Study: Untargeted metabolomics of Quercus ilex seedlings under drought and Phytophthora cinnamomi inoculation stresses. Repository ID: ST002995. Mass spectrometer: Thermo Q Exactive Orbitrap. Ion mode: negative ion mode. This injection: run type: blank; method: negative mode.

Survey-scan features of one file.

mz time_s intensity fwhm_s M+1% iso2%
96.969 3 6.4e7 3 - -
78.959 4 6.3e6 4 - -
241.892 5 7.1e6 25 - -
78.959 5 5.5e6 2 - -
96.970 12 6.3e7 2 - -
112.985 13 2.6e8 3 - -
96.969 13 6.8e7 2 - -
78.959 13 6.3e6 4 - -
78.959 13 5.2e6 2 - -
96.970 15 6.6e7 1 - -
116.928 15 1.8e7 13 - -
78.959 17 6.6e6 2 - -
112.985 18 2.6e8 4 - -
96.969 18 6.6e7 3 - -
78.959 20 5.8e6 3 - -
112.985 23 2.3e8 3 - -
178.978 23 5.8e6 2 3 -
206.973 23 3.5e6 2 4 -
174.956 23 1.5e7 1 3 1
158.978 23 6.3e6 2 2 14
226.927 24 5.8e6 2 3 2
96.970 25 5.7e7 4 - -
248.960 26 3.6e7 2 4 1
164.957 26 2.4e7 2 1 1
180.973 26 9.3e6 2 4 -
232.944 26 7.9e6 2 2 -
254.926 26 6.4e6 2 3 -
316.948 26 4.8e6 2 - -
322.913 26 3.7e6 2 3 -
113.989 27 5.2e6 1 - -
78.959 28 5.5e6 3 - -
116.928 28 1.7e7 6 - -
112.985 29 2.7e8 4 - -
96.969 30 7.0e7 1 - -
78.959 30 6.2e6 2 - -
241.892 31 1.1e7 5 1 2
207.931 31 8.9e6 31 - -
235.926 31 2.0e7 2 4 2
100.933 31 7.3e6 2 - -
112.985 32 4.0e8 2 - -
116.928 33 2.5e7 4 0 3
216.928 34 9.0e6 46 - -
96.969 34 9.2e7 2 0 1
196.895 34 4.1e6 14 - -
112.985 35 3.5e8 3 - -
116.928 35 2.4e7 12 - -
194.946 35 2.0e7 24 0 2
176.936 35 8.4e6 24 - -
96.969 37 8.8e7 6 - -
78.959 37 8.0e6 5 - -
78.959 38 6.1e6 3 - -
112.985 39 4.3e8 2 2 -
226.978 39 1.3e7 4 4 -
78.959 41 6.6e6 4 - -
96.969 44 7.5e7 7 - -
112.985 49 2.8e8 3 - -
116.928 49 1.8e7 37 - -
78.959 49 6.2e6 7 - -
112.985 51 2.7e8 3 - -
96.969 51 6.8e7 3 - -
96.969 53 7.1e7 3 - -
112.985 55 2.9e8 3 - -
235.926 55 9.2e6 336 4 -
91.004 55 6.2e6 10 - -
78.959 56 5.4e6 3 - -
96.970 58 6.3e7 5 - -
78.959 60 6.1e6 4 - -
112.985 60 3.1e8 3 2 -
96.970 60 7.0e7 4 - -
78.959 63 5.4e6 1 - -
78.959 65 5.6e6 3 - -
91.004 66 6.4e6 10 - -
112.985 66 2.8e8 2 - -
96.970 67 6.1e7 1 - -
78.959 67 5.6e6 2 - -
112.985 68 2.7e8 1 - -
112.985 70 2.9e8 2 - -
78.959 70 5.9e6 4 - -
112.985 71 3.0e8 1 2 -
96.969 71 6.6e7 2 - -
96.970 72 6.2e7 3 - -
78.959 72 5.9e6 3 - -
112.985 72 2.8e8 2 - -
112.985 75 2.8e8 2 - -
78.959 75 5.6e6 4 - -
112.985 76 2.5e8 2 - -
112.985 78 2.6e8 1 - -
96.970 78 6.0e7 3 - -
96.970 79 5.9e7 4 - -
78.959 80 5.3e6 5 - -
112.985 86 2.4e8 3 - -
207.931 86 6.1e6 247 - -
78.959 86 5.2e6 4 - -
96.970 87 6.3e7 9 - -
112.985 89 2.7e8 1 - -
112.985 92 2.8e8 4 - -
96.970 92 6.1e7 3 - -
113.989 93 6.1e6 18 - -
78.959 94 5.8e6 6 - -
96.970 94 6.3e7 2 - -
112.985 96 2.8e8 3 - -
78.959 96 5.9e6 2 - -
78.959 97 5.6e6 2 - -
112.985 101 3.0e8 4 2 -
96.969 101 6.5e7 2 - -
78.959 102 5.5e6 6 - -
112.985 103 2.7e8 2 - -
112.985 105 2.8e8 3 - -
96.970 105 6.4e7 7 - -
91.004 107 6.0e6 49 - -
113.989 108 6.6e6 5 - -
96.970 110 6.3e7 4 - -
113.989 110 6.3e6 4 - -
112.985 114 2.8e8 1 - -
96.970 115 6.3e7 4 - -
113.989 115 6.4e6 4 - -
78.959 115 5.8e6 4 - -
112.985 120 2.8e8 2 - -
78.959 120 6.0e6 3 - -
96.970 121 6.4e7 6 - -
91.004 123 6.0e6 10 - -
116.928 124 1.8e7 44 - -
112.985 127 2.9e8 1 - -
96.970 127 6.7e7 5 - -
112.985 129 2.9e8 4 2 -
116.928 129 1.8e7 3 - -
91.004 129 6.4e6 21 - -
112.985 132 2.9e8 2 - -
78.959 132 5.8e6 4 - -
112.985 133 2.7e8 4 - -
116.928 133 1.8e7 7 - -
96.970 134 6.6e7 9 - -
78.959 139 5.3e6 1 - -
112.985 140 2.6e8 6 2 -
116.928 143 1.8e7 5 - -
96.970 143 6.1e7 6 - -
78.959 144 5.5e6 4 - -
78.959 146 5.5e6 3 - -
112.985 146 2.5e8 5 - -
96.970 149 6.3e7 3 - -
96.970 150 6.1e7 2 - -
112.985 152 2.6e8 3 2 -
78.959 152 5.5e6 2 - -
96.970 154 6.7e7 5 - -
116.928 154 1.8e7 3 - -
78.959 154 5.7e6 4 - -
112.985 155 2.7e8 1 - -
112.985 157 2.6e8 2 2 -
96.970 157 6.6e7 6 - -
78.959 157 5.7e6 3 - -
91.004 158 5.9e6 40 - -
112.985 158 2.5e8 2 2 -
112.986 159 2.5e8 1 - -
78.959 160 5.6e6 3 - -
112.986 162 2.6e8 2 - -
96.970 163 6.5e7 5 - -
113.989 163 5.8e6 5 - -
78.959 163 5.8e6 2 - -
112.986 166 2.6e8 3 - -
78.959 167 5.7e6 4 - -
112.986 168 2.6e8 1 2 -
96.970 168 6.3e7 4 - -
112.986 169 2.6e8 3 - -
112.986 173 2.6e8 3 2 -
96.970 173 6.1e7 3 - -
78.959 173 5.4e6 4 - -
96.970 174 6.0e7 5 - -
112.985 175 2.7e8 4 - -
78.959 176 5.2e6 3 - -
112.986 178 2.5e8 2 - -
96.970 178 5.1e7 3 - -
112.986 180 2.8e8 2 2 -
96.970 182 5.4e7 4 - -
113.989 182 6.6e6 1 - -
78.959 182 5.0e6 5 - -
78.959 183 4.6e6 3 - -
112.986 183 3.0e8 4 - -
96.970 187 5.0e7 3 - -
112.986 187 3.0e8 2 - -
96.970 189 5.1e7 4 - -
113.989 189 6.7e6 2 1 -
78.959 191 4.7e6 3 - -
112.986 193 3.3e8 6 2 -
96.970 193 5.3e7 5 - -
78.959 194 4.8e6 2 - -
113.989 194 7.1e6 3 - -
78.959 195 4.5e6 2 - -
78.959 196 4.5e6 3 - -
96.970 197 5.0e7 3 - -
91.004 197 4.8e6 3 - -
78.959 200 4.4e6 2 - -
113.989 201 6.9e6 1 - -
96.970 201 5.2e7 3 - -
100.934 201 3.8e6 4 - -
112.986 202 3.2e8 4 2 -
91.004 202 5.5e6 13 - -
96.970 204 5.0e7 2 - -
112.986 206 2.8e8 2 - -
96.970 209 5.0e7 3 - -
113.989 209 6.5e6 4 - -
